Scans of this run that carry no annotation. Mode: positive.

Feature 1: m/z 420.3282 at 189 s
m/z 72.0810 (I 12.4)  m/z 81.0699 (I 18.1)  m/z 84.0809 (I 12.3)  m/z 89.0597 (I 21.2)  m/z 93.0698 (I 13.2)  m/z 95.0855 (I 19.8)
m/z 107.0855 (I 15.0)  m/z 109.1012 (I 20.5)  m/z 119.0853 (I 11.2)  m/z 121.1010 (I 13.7)  m/z 123.0441 (I 22.6)  m/z 123.1167 (I 14.1)
m/z 126.0218 (I 10.5)  m/z 133.0858 (I 15.0)  m/z 133.1009 (I 10.7)  m/z 135.1167 (I 10.5)  m/z 145.1013 (I 10.6)  m/z 321.2451 (I 10.5)
m/z 367.2264 (I 11.4)  m/z 385.2363 (I 10.0)  m/z 403.2483 (I 10.3)  m/z 420.3224 (I 100.0)

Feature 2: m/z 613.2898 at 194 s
m/z 126.0218 (I 25.3)  m/z 190.0837 (I 6.9)  m/z 199.1479 (I 5.6)  m/z 202.0836 (I 25.2)  m/z 208.0637 (I 8.7)  m/z 209.1324 (I 9.4)
m/z 213.1633 (I 5.6)  m/z 227.1425 (I 11.0)  m/z 313.1514 (I 16.7)  m/z 319.2415 (I 15.1)  m/z 321.1568 (I 18.6)  m/z 325.1517 (I 14.7)
m/z 337.2519 (I 29.6)  m/z 338.2549 (I 9.4)  m/z 365.1469 (I 100.0)  m/z 366.1504 (I 23.1)  m/z 462.2668 (I 71.1)  m/z 463.2698 (I 23.3)
m/z 480.2772 (I 22.1)  m/z 481.2809 (I 7.3)  m/z 490.2309 (I 12.6)  m/z 498.2874 (I 11.9)

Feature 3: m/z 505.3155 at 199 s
m/z 81.0699 (I 58.8)  m/z 86.0965 (I 61.5)  m/z 89.0598 (I 54.0)  m/z 93.0698 (I 47.0)  m/z 95.0856 (I 81.5)  m/z 105.0698 (I 61.0)
m/z 107.0854 (I 77.4)  m/z 109.1012 (I 52.8)  m/z 119.0854 (I 80.0)  m/z 121.1012 (I 64.6)  m/z 131.0854 (I 57.1)  m/z 133.1009 (I 74.5)
m/z 145.1010 (I 85.0)  m/z 147.1170 (I 64.4)  m/z 157.1011 (I 54.4)  m/z 159.1168 (I 100.0)  m/z 161.1324 (I 78.5)  m/z 171.1165 (I 61.8)
m/z 173.1323 (I 97.2)  m/z 185.1321 (I 50.6)  m/z 187.1483 (I 51.9)  m/z 469.2916 (I 54.2)

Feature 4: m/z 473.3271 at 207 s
m/z 81.0700 (I 62.5)  m/z 89.0598 (I 52.7)  m/z 93.0698 (I 45.4)  m/z 95.0855 (I 81.6)  m/z 105.0698 (I 45.3)  m/z 107.0855 (I 74.1)
m/z 109.1012 (I 53.2)  m/z 110.0713 (I 77.1)  m/z 119.0856 (I 66.4)  m/z 121.1012 (I 62.9)  m/z 131.0855 (I 40.3)  m/z 133.1010 (I 72.0)
m/z 135.1169 (I 40.1)  m/z 145.1011 (I 62.5)  m/z 147.1167 (I 70.6)  m/z 157.1014 (I 40.5)  m/z 159.1169 (I 74.0)  m/z 161.1324 (I 53.4)
m/z 171.1167 (I 44.2)  m/z 173.1326 (I 66.7)  m/z 187.1482 (I 54.4)  m/z 473.3252 (I 100.0)

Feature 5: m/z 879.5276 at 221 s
m/z 81.0700 (I 2.1)  m/z 95.0854 (I 2.5)  m/z 105.0699 (I 2.2)  m/z 107.0854 (I 2.8)  m/z 119.0855 (I 2.6)  m/z 145.1010 (I 2.9)
m/z 147.1167 (I 2.1)  m/z 159.1168 (I 3.6)  m/z 199.1480 (I 2.7)  m/z 213.1637 (I 6.2)  m/z 227.1791 (I 3.8)  m/z 241.1948 (I 4.1)
m/z 245.1534 (I 3.0)  m/z 247.1687 (I 2.6)  m/z 261.1842 (I 2.1)  m/z 313.2149 (I 2.2)  m/z 319.2416 (I 3.2)  m/z 337.2523 (I 4.8)
m/z 355.2632 (I 100.0)  m/z 356.2663 (I 21.0)  m/z 373.2736 (I 57.8)  m/z 374.2769 (I 13.4)

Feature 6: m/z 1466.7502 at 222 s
m/z 107.0855 (I 1.4)  m/z 119.0860 (I 1.4)  m/z 145.1010 (I 1.4)  m/z 159.1169 (I 2.0)  m/z 199.1479 (I 1.8)  m/z 213.1635 (I 4.6)
m/z 227.1790 (I 1.9)  m/z 241.1951 (I 2.9)  m/z 245.1530 (I 2.6)  m/z 247.1695 (I 1.9)  m/z 259.1687 (I 1.4)  m/z 261.1845 (I 1.8)
m/z 313.2148 (I 1.6)  m/z 319.2417 (I 3.0)  m/z 337.2523 (I 4.2)  m/z 355.2632 (I 100.0)  m/z 356.2664 (I 24.9)  m/z 357.2701 (I 2.1)
m/z 373.2737 (I 76.7)  m/z 374.2769 (I 20.0)  m/z 375.2798 (I 1.8)  m/z 391.2838 (I 1.4)

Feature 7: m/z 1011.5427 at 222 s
m/z 81.0701 (I 1.8)  m/z 145.1012 (I 1.4)  m/z 159.1168 (I 2.3)  m/z 213.1637 (I 3.3)  m/z 215.1799 (I 1.2)  m/z 227.1793 (I 1.5)
m/z 235.1690 (I 1.2)  m/z 241.1944 (I 2.5)  m/z 245.1535 (I 2.0)  m/z 261.1837 (I 1.2)  m/z 313.2151 (I 2.2)  m/z 319.2423 (I 2.4)
m/z 337.2523 (I 4.0)  m/z 355.2631 (I 100.0)  m/z 356.2666 (I 21.6)  m/z 373.2736 (I 80.6)  m/z 374.2769 (I 16.4)  m/z 391.2836 (I 4.5)
m/z 408.3107 (I 15.9)  m/z 409.3136 (I 4.1)  m/z 426.3211 (I 3.2)  m/z 506.2807 (I 2.3)

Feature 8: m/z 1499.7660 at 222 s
m/z 159.1170 (I 1.3)  m/z 213.1632 (I 2.0)  m/z 241.1949 (I 1.4)  m/z 245.1533 (I 1.9)  m/z 247.1690 (I 1.3)  m/z 313.2151 (I 1.4)
m/z 319.2414 (I 2.4)  m/z 337.2524 (I 4.1)  m/z 355.2631 (I 100.0)  m/z 356.2665 (I 15.1)  m/z 373.2736 (I 87.0)  m/z 374.2768 (I 13.7)
m/z 391.2853 (I 3.0)  m/z 408.3107 (I 12.6)  m/z 409.3148 (I 1.6)  m/z 426.3207 (I 2.6)  m/z 506.2785 (I 2.1)

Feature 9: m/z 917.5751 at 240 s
m/z 429.2610 (I 24.1)  m/z 430.2644 (I 5.8)  m/z 511.3027 (I 100.0)  m/z 512.3058 (I 25.7)

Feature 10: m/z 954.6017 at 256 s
m/z 107.0858 (I 2.6)  m/z 140.0677 (I 5.2)  m/z 145.1012 (I 2.8)  m/z 147.1167 (I 2.9)  m/z 159.1165 (I 3.9)  m/z 161.1324 (I 2.9)
m/z 229.1587 (I 3.9)  m/z 269.1906 (I 5.2)  m/z 355.2633 (I 23.7)  m/z 356.2646 (I 4.3)  m/z 373.2736 (I 36.6)  m/z 374.2779 (I 7.6)
m/z 377.2841 (I 4.4)  m/z 395.2943 (I 43.7)  m/z 396.2976 (I 12.1)  m/z 411.2883 (I 2.7)  m/z 413.3047 (I 100.0)  m/z 414.3084 (I 25.7)
m/z 431.3158 (I 3.4)  m/z 448.3419 (I 9.5)  m/z 466.3524 (I 43.1)  m/z 467.3560 (I 11.0)

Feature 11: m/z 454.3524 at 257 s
m/z 81.0699 (I 40.9)  m/z 93.0698 (I 30.7)  m/z 95.0855 (I 80.3)  m/z 107.0855 (I 60.7)  m/z 109.1010 (I 37.7)  m/z 119.0855 (I 45.5)
m/z 121.1012 (I 53.0)  m/z 133.1010 (I 37.7)  m/z 135.1167 (I 36.5)  m/z 145.1011 (I 44.3)  m/z 147.1170 (I 40.6)  m/z 159.1168 (I 100.0)
m/z 161.1326 (I 41.6)  m/z 163.1483 (I 39.9)  m/z 173.1324 (I 41.1)  m/z 175.1481 (I 54.1)  m/z 185.1322 (I 32.8)  m/z 187.1480 (I 58.0)
m/z 189.1637 (I 34.6)  m/z 355.2643 (I 30.9)  m/z 437.3052 (I 46.6)  m/z 454.3569 (I 71.8)

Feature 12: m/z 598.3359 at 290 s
m/z 95.0854 (I 2.8)  m/z 109.1012 (I 2.7)  m/z 145.1007 (I 2.2)  m/z 146.0600 (I 48.8)  m/z 147.0632 (I 2.8)  m/z 147.1166 (I 2.9)
m/z 159.1168 (I 2.3)  m/z 162.0549 (I 98.2)  m/z 163.0587 (I 8.7)  m/z 174.0549 (I 6.3)  m/z 190.0497 (I 45.2)  m/z 191.0535 (I 4.3)
m/z 192.0652 (I 12.4)  m/z 208.0603 (I 100.0)  m/z 209.0639 (I 10.7)  m/z 213.1640 (I 2.4)  m/z 227.1435 (I 2.1)  m/z 319.2413 (I 2.1)
m/z 337.2518 (I 2.1)  m/z 355.2629 (I 29.6)  m/z 356.2665 (I 7.4)  m/z 447.3463 (I 2.3)

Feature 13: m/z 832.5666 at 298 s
m/z 57.0703 (I 2.3)  m/z 62.0604 (I 22.8)  m/z 71.0857 (I 2.2)  m/z 81.0699 (I 2.5)  m/z 83.0857 (I 1.3)  m/z 85.1010 (I 1.4)
m/z 95.0854 (I 2.8)  m/z 97.1011 (I 1.4)  m/z 109.1011 (I 2.2)  m/z 155.0101 (I 4.7)  m/z 198.0529 (I 1.3)  m/z 216.0626 (I 1.9)
m/z 268.2631 (I 6.2)  m/z 299.2572 (I 100.0)  m/z 300.2605 (I 17.7)  m/z 357.2782 (I 1.4)  m/z 379.2244 (I 5.9)  m/z 422.2662 (I 23.0)
m/z 423.2688 (I 4.1)  m/z 439.3616 (I 1.3)  m/z 440.2770 (I 28.2)  m/z 441.2805 (I 5.5)

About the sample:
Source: Mus musculus
MS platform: Q Exactive
Study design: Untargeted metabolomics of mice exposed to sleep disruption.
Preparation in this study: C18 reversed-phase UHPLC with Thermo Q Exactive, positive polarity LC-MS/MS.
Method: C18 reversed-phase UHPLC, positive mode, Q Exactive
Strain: C57BL/6N
Treatment: sleep disruption (group not specified)
Title: ONR MouseStudy
Repository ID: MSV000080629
